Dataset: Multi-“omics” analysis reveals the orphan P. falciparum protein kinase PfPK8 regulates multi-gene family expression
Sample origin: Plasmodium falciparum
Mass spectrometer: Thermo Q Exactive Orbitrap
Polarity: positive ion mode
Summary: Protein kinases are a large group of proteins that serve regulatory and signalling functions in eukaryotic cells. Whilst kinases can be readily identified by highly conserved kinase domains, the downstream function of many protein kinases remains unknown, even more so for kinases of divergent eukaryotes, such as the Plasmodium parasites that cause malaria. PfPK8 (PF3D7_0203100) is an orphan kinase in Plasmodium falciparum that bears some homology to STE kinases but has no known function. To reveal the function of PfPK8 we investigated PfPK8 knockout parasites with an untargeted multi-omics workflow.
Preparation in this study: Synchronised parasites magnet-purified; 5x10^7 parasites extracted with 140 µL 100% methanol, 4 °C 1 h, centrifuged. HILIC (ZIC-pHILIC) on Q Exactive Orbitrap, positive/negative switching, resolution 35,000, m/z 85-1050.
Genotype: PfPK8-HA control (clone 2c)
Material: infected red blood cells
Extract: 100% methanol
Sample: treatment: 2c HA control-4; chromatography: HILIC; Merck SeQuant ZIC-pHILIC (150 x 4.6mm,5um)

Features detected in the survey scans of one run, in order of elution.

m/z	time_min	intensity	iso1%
619.479	28.35	5.5e5	-
213.160	28.36	9.9e5	-
226.180	28.36	9.4e5	-
221.175	28.36	8.4e5	-
142.123	28.36	6.1e5	-
156.138	28.36	3.1e5	-
280.264	28.36	2.9e5	-
187.144	28.38	5.5e5	-
170.154	28.38	5.4e5	-
244.174	28.39	1.1e6	-
124.087	28.39	5.8e5	-
100.112	28.41	5.4e5	-
628.437	28.41	5.2e5	-
97.684	28.41	3.4e5	-
224.164	28.41	2.2e5	-
227.199	28.42	9.2e5	-
453.238	28.42	8.3e5	-
485.332	28.42	8.2e5	-
258.181	28.42	7.9e5	-
470.441	28.42	7.2e5	-
130.123	28.42	5.4e5	-
316.285	28.42	5.1e5	-
401.321	28.42	5.0e5	-
314.249	28.44	5.4e5	-
194.118	28.44	3.2e5	-
340.829	28.44	2.5e5	-
451.328	28.46	1.1e6	-
85.064	28.46	1.1e6	-
113.334	28.46	8.8e5	-
467.322	28.46	8.6e5	-
226.144	28.46	6.7e5	-
213.178	28.46	6.6e5	-
347.249	28.47	1.1e6	65
272.197	28.47	9.8e5	-
695.506	28.47	8.8e5	-
114.091	28.47	6.7e5	-
169.876	28.47	6.6e5	-
491.300	28.47	6.4e5	-
350.253	28.47	3.4e5	-
199.152	28.47	2.8e5	-
311.234	28.47	2.5e5	-
327.227	28.47	2.4e5	-
566.929	28.49	8.9e5	-
457.339	28.49	8.6e5	-
314.220	28.49	8.4e5	-
711.503	28.49	6.9e5	-
225.160	28.49	6.2e5	-
498.402	28.50	9.2e5	-
342.258	28.50	9.0e5	-
746.569	28.50	6.5e5	-
277.730	28.52	5.7e5	-
437.314	28.52	5.3e5	-
271.226	28.52	2.3e5	-
461.856	28.53	1.1e6	-
677.496	28.53	1.1e6	54
343.306	28.53	1.1e6	-
566.428	28.53	9.5e5	-
439.328	28.53	8.5e5	-
452.334	28.53	6.0e5	-
229.191	28.53	2.5e5	-
241.155	28.53	2.0e5	-
413.300	28.55	7.3e5	-
349.766	28.55	6.9e5	-
355.762	28.55	5.5e5	-
385.244	28.55	4.9e5	-
227.151	28.55	4.4e5	-
215.165	28.55	3.5e5	-
270.211	28.55	2.9e5	-
410.326	28.56	9.3e5	-
362.789	28.56	7.8e5	-
130.966	28.56	7.3e5	-
905.676	28.56	7.2e5	-
679.671	28.56	6.4e5	-
683.521	28.56	6.2e5	-
260.233	28.56	5.6e5	-
484.351	28.56	5.4e5	-
328.260	28.56	5.0e5	-
473.377	28.56	2.0e5	-
464.333	28.58	1.1e6	-
340.328	28.58	9.5e5	-
329.244	28.58	7.4e5	-
145.142	28.58	7.1e5	-
472.323	28.58	4.8e5	-
340.085	28.58	2.5e5	-
693.492	28.60	5.1e5	-
324.228	28.60	4.4e5	-
173.173	28.61	6.6e5	-
362.241	28.61	4.9e5	-
470.300	28.61	3.5e5	-
85.189	28.63	4.4e5	-
340.829	28.63	4.0e5	-
156.138	28.63	2.0e5	-
326.282	28.64	4.7e5	-
228.232	28.66	5.1e5	-
116.107	28.66	1.9e5	-
340.192	28.67	1.1e6	-
143.118	28.67	6.3e5	-
333.252	28.67	5.2e5	-
680.013	28.67	2.6e5	-
163.075	28.67	2.3e5	-
